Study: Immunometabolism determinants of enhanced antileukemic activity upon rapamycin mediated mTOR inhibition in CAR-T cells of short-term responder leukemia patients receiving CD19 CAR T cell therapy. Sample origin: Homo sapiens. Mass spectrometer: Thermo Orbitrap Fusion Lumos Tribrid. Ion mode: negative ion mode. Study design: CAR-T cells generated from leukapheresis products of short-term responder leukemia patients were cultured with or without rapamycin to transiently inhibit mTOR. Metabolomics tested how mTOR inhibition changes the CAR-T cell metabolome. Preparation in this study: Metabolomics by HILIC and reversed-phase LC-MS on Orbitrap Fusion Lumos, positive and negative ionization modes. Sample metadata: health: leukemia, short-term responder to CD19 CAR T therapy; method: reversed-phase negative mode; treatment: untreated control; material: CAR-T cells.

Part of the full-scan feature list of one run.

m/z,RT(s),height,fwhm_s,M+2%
195.045,74,2.9e5,5,-
138.890,74,2.2e5,7,-
191.020,74,1.9e5,5,-
237.830,74,9.4e4,3,-
234.835,74,9.1e4,2,-
219.839,75,1.2e5,13,-
255.816,75,1.1e5,8,-
326.990,75,1.1e5,6,-
122.976,75,8.4e4,3,-
171.832,75,4.4e5,6,-
108.902,75,9.7e4,10,-
261.806,76,6.5e5,8,-
167.837,76,6.1e5,6,-
156.866,76,3.4e5,9,-
345.080,76,2.6e5,6,11
225.829,76,1.7e5,14,-
173.829,76,1.1e5,6,-
230.851,76,8.3e4,13,-
263.803,76,7.4e4,7,-
154.869,76,5.3e5,10,-
173.843,76,2.9e5,9,-
151.875,76,2.2e5,9,-
213.803,76,1.9e5,6,-
210.809,76,1.6e5,6,-
208.812,76,1.3e5,6,-
177.837,76,1.1e5,8,-
444.678,76,1.0e5,11,-
212.806,76,8.8e4,6,-
229.012,77,6.4e5,13,-
425.082,77,4.1e5,5,7
125.874,77,3.9e5,4,-
175.840,77,3.0e5,9,-
134.889,77,1.5e5,7,-
446.675,77,1.1e5,10,-
206.870,77,7.7e4,13,-
197.817,77,3.1e5,11,-
195.820,77,2.4e5,9,-
241.759,77,1.5e5,8,-
211.831,77,1.2e5,17,-
243.756,77,1.0e5,8,-
239.761,77,8.6e4,7,-
181.839,78,3.6e5,9,-
163.847,78,3.3e5,17,-
178.834,78,1.1e5,10,-
158.847,79,2.0e5,11,-
314.712,79,1.5e5,9,-
262.765,79,7.2e4,9,-
203.799,79,5.6e5,9,-
125.874,79,5.3e5,2,-
134.902,79,1.2e5,4,-
442.005,79,7.4e4,6,-
161.850,80,3.1e5,17,-
316.708,80,2.7e5,8,66
420.023,80,1.8e5,5,-
180.876,80,1.2e5,12,-
201.798,80,1.1e5,6,-
380.005,80,8.5e4,6,-
276.078,80,8.5e4,7,-
168.833,81,1.1e5,9,-
226.840,81,1.1e5,13,-
159.879,81,9.5e4,9,-
197.794,81,1.5e5,6,-
195.798,81,1.2e5,7,-
154.899,81,1.0e5,10,-
138.921,81,7.6e4,11,-
159.846,81,7.3e4,10,-
195.802,82,3.7e5,9,-
166.836,82,2.7e5,8,-
170.848,82,1.9e5,12,-
178.879,82,1.8e5,10,-
226.086,82,1.2e5,8,-
163.840,82,9.8e4,12,-
420.651,82,9.0e4,11,-
224.844,82,7.9e4,12,-
164.840,82,4.1e5,9,-
245.044,82,3.0e5,10,-
222.843,82,2.2e5,15,-
297.734,82,1.9e5,10,-
188.867,82,1.9e5,18,-
212.887,82,1.7e5,13,-
168.851,82,1.5e5,9,-
161.843,82,1.3e5,12,-
190.863,82,1.1e5,18,-
304.708,82,1.1e5,5,-
224.840,82,9.6e4,14,-
156.895,82,8.2e4,29,-
337.753,82,7.8e4,8,-
422.648,82,7.5e4,10,-
260.768,82,7.4e4,9,-
196.844,83,5.7e5,3,-
198.840,83,3.2e5,3,-
124.992,83,2.5e5,4,-
174.887,83,2.4e5,14,-
295.737,83,1.5e5,10,-
254.854,83,1.2e5,12,-
299.731,83,9.4e4,10,-
339.750,83,9.4e4,7,-
176.885,83,8.6e4,14,-
314.736,83,7.9e4,11,-
195.795,83,7.3e4,7,-
